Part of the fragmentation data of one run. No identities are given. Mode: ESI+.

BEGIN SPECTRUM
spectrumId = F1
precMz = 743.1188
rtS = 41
        mz     I(rel)
---------------------
   105.069          9
   122.096         14
   540.003          3
   622.029        100
   623.032         20
   624.034          3
END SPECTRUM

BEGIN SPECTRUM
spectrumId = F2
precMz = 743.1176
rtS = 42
        mz     I(rel)
---------------------
   105.069         11
   122.096         10
   622.029        100
   623.032         13
END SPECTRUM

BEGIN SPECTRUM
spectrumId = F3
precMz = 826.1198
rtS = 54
        mz     I(rel)
---------------------
   132.100          4
   188.071         28
   189.073          4
   203.139         23
   205.096         14
   622.029        100
   623.031         17
END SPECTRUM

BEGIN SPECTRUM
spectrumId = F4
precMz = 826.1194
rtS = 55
        mz     I(rel)
---------------------
   188.070         30
   189.073          4
   203.139         12
   205.096         12
   622.029        100
   623.030         15
END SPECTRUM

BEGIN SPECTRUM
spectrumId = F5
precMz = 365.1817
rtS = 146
        mz     I(rel)
---------------------
    70.067          6
    91.054         17
    92.058          5
   118.065          4
   119.049         27
   124.086        100
   125.088          5
   136.076         96
   137.076          9
   147.042         11
   152.080          4
   180.076          5
   183.148         14
   209.106          5
   211.144          4
   215.139          4
   227.111         46
   228.119          5
   235.120         11
   237.096          4
   253.128          7
   263.113         13
   264.101          6
   281.125         13
   282.129          4
   321.116          8
   338.146          7
   339.147          4
   356.155         17
END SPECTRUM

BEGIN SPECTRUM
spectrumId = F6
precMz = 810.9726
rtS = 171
        mz     I(rel)
---------------------
    96.045          5
   100.075          4
   126.053         21
   128.070         30
   138.055         63
   139.057          5
   146.079         11
   168.065         18
   170.080         86
   171.086          8
   182.048          5
   186.077          9
   188.091        100
   189.094          6
   200.054         15
   204.088         14
   218.066         42
   236.075          8
   403.131          4
   405.149         12
   421.144         24
   422.150          4
   423.163          9
   608.232         30
   609.232          7
END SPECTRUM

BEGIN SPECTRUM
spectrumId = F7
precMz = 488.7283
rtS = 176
        mz     I(rel)
---------------------
    86.096          7
   102.054          5
   120.080        100
   121.083          7
   129.103          5
   132.100          6
   158.091          5
   169.097          7
   173.057          5
   175.118         12
   177.101         11
   187.109          8
   191.117          3
   197.126          7
   201.122          7
   205.095          7
   215.140          4
   229.117          5
   230.148          4
   231.093          7
   243.134         11
   255.144         21
   272.174          9
   276.139          4
   288.082          6
   326.190          4
   343.205         18
   344.214          4
   458.242          8
END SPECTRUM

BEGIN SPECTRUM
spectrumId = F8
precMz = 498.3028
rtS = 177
        mz     I(rel)
---------------------
    86.097          9
   116.068          4
   158.093         13
   175.118         31
   183.111         10
   184.112          4
   271.176         15
   324.190          6
   498.304        100
END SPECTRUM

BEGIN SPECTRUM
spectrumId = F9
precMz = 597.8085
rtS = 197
        mz     I(rel)
---------------------
   101.069          7
   127.084         12
   129.100          7
   136.076          4
   140.070          9
   155.080          8
   158.071          5
   168.066          6
   169.132         59
   170.135          5
   185.092         10
   195.113          5
   197.127         25
   203.102         33
   209.092          5
   213.089          6
   231.097         29
   232.100          6
   308.166         10
   328.146          7
   384.700         18
   385.704          6
   396.272          6
   424.264          8
   427.223          4
   442.279          5
   467.302          8
   482.766         11
   483.263          9
   539.294         27
   540.296          7
   556.320        100
   557.323         31
   558.315          5
END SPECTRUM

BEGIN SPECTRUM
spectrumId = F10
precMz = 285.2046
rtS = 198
        mz     I(rel)
---------------------
    84.080          5
   109.075         50
   110.079          6
   123.090         16
   129.103          4
   147.112          8
   151.085         59
   152.080          5
   168.088          6
   169.097         23
   169.132          6
   223.143          6
   260.199          5
   283.165        100
END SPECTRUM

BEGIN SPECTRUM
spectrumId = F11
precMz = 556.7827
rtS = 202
        mz     I(rel)
---------------------
    86.096         45
   110.070         20
   129.101         20
   145.060          6
   156.076         73
   157.078          7
   185.056          5
   185.165        100
   186.167         11
   201.124         11
   203.065          6
   213.091          8
   213.159         40
   214.163          5
   221.103          5
   229.116         13
   239.114         20
   240.122          6
   242.078          5
   257.123         63
   258.126          6
   260.087          6
   272.088          5
   283.138          5
   317.108         11
   327.092          5
   375.116          5
   388.182          5
   413.213         14
   414.122          5
   416.175          5
   432.131          7
   517.224          5
   528.247          5
   531.210          5
   545.219          5
END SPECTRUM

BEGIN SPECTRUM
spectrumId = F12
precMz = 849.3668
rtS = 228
        mz     I(rel)
---------------------
   150.059          5
   199.074          6
   201.122         11
   216.096         25
   226.080          7
   229.119         17
   244.092        100
   245.077         17
   263.140         10
   312.154          5
   315.166          8
   326.136          5
   340.147          8
   343.162         68
   344.149         25
   345.160          4
   358.160          9
   411.228          5
   455.176          6
   457.226          6
   472.202         19
   473.205          6
   483.172          7
   507.214          7
   569.221          7
   570.206          7
   587.230         43
   588.235         15
   606.284          7
   672.323         14
   673.326          5
   683.289          5
   700.317         30
   701.319         15
   831.358          4
   849.368         31
END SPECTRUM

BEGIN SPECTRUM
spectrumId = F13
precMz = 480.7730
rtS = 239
        mz     I(rel)
---------------------
   120.082          5
   246.994         10
   289.996          4
   291.005         21
   292.014          4
   292.049          5
   304.041         12
   308.011         11
   309.012          8
   322.050          3
   323.955          7
   325.951         80
   326.957         14
   332.033         25
   333.037          3
   343.960          5
   345.059          5
   346.066          8
   347.056        100
   348.062         39
   349.049         18
   350.049          6
   363.025          5
   364.997          8
   365.066          6
   374.043          5
   381.009          4
   382.013          4
   383.008         43
   384.013          6
   426.014         19
   427.018          4
   439.046          8
   450.035          5
   465.061         20
   466.060          5
END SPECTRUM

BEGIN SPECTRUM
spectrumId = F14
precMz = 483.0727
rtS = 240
        mz     I(rel)
---------------------
   218.997          6
   246.991         13
   289.014          4
   291.006         26
   292.009          5
   292.049          6
   304.039         15
   308.009         12
   309.015         13
   322.048          6
   323.954          8
   325.951        100
   326.955         19
   327.956          4
   332.032         34
   333.034          6
   343.959          8
   345.060          5
   346.052          6
   347.056         89
   348.062         53
   349.052         19
   350.046          9
   364.999         10
   365.066          4
   381.003          4
   383.008         39
   384.010         10
   410.018          4
   426.014         19
   427.017          5
   439.045          5
   465.061         15
   466.064          5
   481.077          7
   483.073         87
END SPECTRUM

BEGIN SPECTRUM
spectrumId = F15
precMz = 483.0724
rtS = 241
        mz     I(rel)
---------------------
   218.996          6
   246.992         13
   264.020          5
   290.020          5
   291.007         30
   292.010          6
   292.049          5
   304.041         16
   308.008         11
   309.015          9
   322.048          8
   323.954          5
   325.950         98
   326.954         20
   327.955          4
   330.046          5
   332.032         34
   333.034          6
   343.957          7
   345.060          7
   346.056          7
   347.056        100
   348.063         55
   349.053         18
   350.047          7
   364.999          9
   381.007          6
   381.999          6
   383.008         32
   384.013          7
   426.013         18
   427.015          6
   439.048          7
   465.061         12
   466.062          5
   483.072         77
END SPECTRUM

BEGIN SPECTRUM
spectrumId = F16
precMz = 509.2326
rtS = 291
        mz     I(rel)
---------------------
   130.049         16
   131.045         23
   144.009          7
   162.021         18
   163.024          4
   177.032        100
   178.034         10
   179.047         42
   197.098          5
   215.104         12
   221.061          5
   235.076          4
   243.136          7
   267.172          8
   275.110          8
   285.188         19
   286.190          9
   317.158         22
   318.160         11
END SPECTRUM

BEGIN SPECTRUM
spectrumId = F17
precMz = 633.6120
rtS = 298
        mz     I(rel)
---------------------
   129.104         10
   130.052          8
   131.043          8
   162.018          6
   177.032        100
   179.047         47
   191.108          5
   207.079          5
   231.042         11
   233.058         12
   275.116          7
   283.171         16
   285.186         25
   288.061          7
   301.125          8
   306.074         14
   308.053          5
   308.091         43
   317.162          6
   406.203          5
   505.199          7
   561.221          6
   592.265          8
END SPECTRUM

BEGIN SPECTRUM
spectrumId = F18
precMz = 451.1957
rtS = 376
        mz     I(rel)
---------------------
   167.081          7
   308.130          5
   376.193        100
   377.195         26
   378.192          9
   404.189         13
   405.191          6
END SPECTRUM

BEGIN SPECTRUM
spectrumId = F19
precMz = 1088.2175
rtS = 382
        mz     I(rel)
---------------------
   104.051         21
   120.081         80
   277.119         46
   300.136         24
   356.165         77
   360.157         24
   378.166         25
   408.160         30
   434.234         32
   463.206         33
   475.241         38
   491.263         45
   503.233        100
   504.232         31
   562.269         32
   578.291         79
   579.290         20
   632.276         53
   633.306         44
   649.326         74
   650.323         23
   715.312         50
   716.313         20
   733.321         57
   746.393         28
   812.391         87
   813.398         32
   862.376         29
   863.390         23
   925.471         30
  1012.508         55
  1013.507         44
  1044.543         20
  1085.073         33
  1085.567         25
  1086.077         34
END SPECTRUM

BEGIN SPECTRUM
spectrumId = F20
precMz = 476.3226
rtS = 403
        mz     I(rel)
---------------------
   137.098          4
   153.062          4
   169.071         38
   170.088          7
   195.074         24
   196.083        100
   197.084          8
   241.129         15
   245.228          3
   263.239          3
   361.232          6
END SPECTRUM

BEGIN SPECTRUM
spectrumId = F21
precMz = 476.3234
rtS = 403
        mz     I(rel)
---------------------
    95.084          4
   119.084          4
   121.102          4
   137.094          4
   139.060          4
   169.072         38
   170.074          4
   170.092          5
   195.074         24
   196.082        100
   197.084          8
   241.128          8
END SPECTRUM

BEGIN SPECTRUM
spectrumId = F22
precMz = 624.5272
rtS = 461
        mz     I(rel)
---------------------
   323.256        100
   324.259         19
   622.030         22
END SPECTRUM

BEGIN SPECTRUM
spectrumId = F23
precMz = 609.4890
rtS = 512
        mz     I(rel)
---------------------
   325.212         94
   326.215        100
   327.220         15
END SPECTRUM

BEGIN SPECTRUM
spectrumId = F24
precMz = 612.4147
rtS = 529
        mz     I(rel)
---------------------
   301.210          5
   612.414        100
END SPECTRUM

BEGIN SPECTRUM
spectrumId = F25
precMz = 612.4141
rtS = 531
        mz     I(rel)
---------------------
   117.036          5
   301.213         31
   302.218          5
   609.368          4
   612.416        100
END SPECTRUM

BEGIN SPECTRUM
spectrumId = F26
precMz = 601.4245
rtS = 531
        mz     I(rel)
---------------------
   301.212        100
   302.215         28
   325.212         19
   343.219          6
   345.241          9
END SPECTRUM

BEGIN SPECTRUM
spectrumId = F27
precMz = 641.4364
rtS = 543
        mz     I(rel)
---------------------
   327.224          3
   641.437        100
END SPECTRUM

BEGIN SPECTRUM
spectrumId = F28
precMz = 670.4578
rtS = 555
        mz     I(rel)
---------------------
   670.457        100
END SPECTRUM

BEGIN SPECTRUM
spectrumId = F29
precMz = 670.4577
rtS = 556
        mz     I(rel)
---------------------
   670.460        100
   670.956         60
END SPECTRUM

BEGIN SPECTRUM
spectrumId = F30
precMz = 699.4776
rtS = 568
        mz     I(rel)
---------------------
   329.246          5
   699.479        100
END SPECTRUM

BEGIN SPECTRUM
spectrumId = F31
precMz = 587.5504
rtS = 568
        mz     I(rel)
---------------------
   587.550        100
END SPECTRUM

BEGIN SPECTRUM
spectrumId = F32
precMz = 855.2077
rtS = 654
        mz     I(rel)
---------------------
    80.947          2
   148.934          3
   216.922          3
   226.953          5
   252.875          2
   299.062          4
   355.072          5
   357.065          2
   359.028          2
   559.427          4
   855.210        100
END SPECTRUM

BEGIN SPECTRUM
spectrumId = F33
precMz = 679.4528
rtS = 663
        mz     I(rel)
---------------------
    90.977          7
   216.924          9
   220.956          5
   226.952          7
   609.459          5
   611.465        100
   612.467         40
   613.475         13
   677.479          7
   679.459          8
END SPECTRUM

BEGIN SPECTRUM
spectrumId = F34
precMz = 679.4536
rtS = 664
        mz     I(rel)
---------------------
    90.978          7
   216.921          7
   317.885          4
   611.466        100
   612.468         53
   613.466         11
   677.453          5
   677.491          9
END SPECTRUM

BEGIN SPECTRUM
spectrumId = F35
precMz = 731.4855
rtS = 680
        mz     I(rel)
---------------------
   226.950          4
   560.504         31
   561.504         16
   562.510          3
   663.499        100
   664.499         49
   665.500         12
END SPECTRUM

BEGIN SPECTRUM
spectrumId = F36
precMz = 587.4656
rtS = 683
        mz     I(rel)
---------------------
   587.464        100
   587.553         47
END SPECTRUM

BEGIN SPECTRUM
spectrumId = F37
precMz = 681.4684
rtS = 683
        mz     I(rel)
---------------------
   613.482        100
   614.483         44
   615.484         11
END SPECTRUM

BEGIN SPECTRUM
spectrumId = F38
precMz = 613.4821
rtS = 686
        mz     I(rel)
---------------------
   613.481        100
END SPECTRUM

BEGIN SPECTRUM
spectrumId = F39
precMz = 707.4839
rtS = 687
        mz     I(rel)
---------------------
   639.497        100
   640.500         52
   641.503         11
END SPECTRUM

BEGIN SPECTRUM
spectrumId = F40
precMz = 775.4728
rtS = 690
        mz     I(rel)
---------------------
   639.496        100
   640.500         43
   641.502         11
END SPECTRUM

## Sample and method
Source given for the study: food metagenome
Instrument: maXis
Extract: ethanol
Material: turkey
Method: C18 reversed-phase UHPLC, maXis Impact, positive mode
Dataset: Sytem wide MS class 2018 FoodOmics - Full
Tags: GFOP, MS course project, food, beverage, tomato, tea
Repository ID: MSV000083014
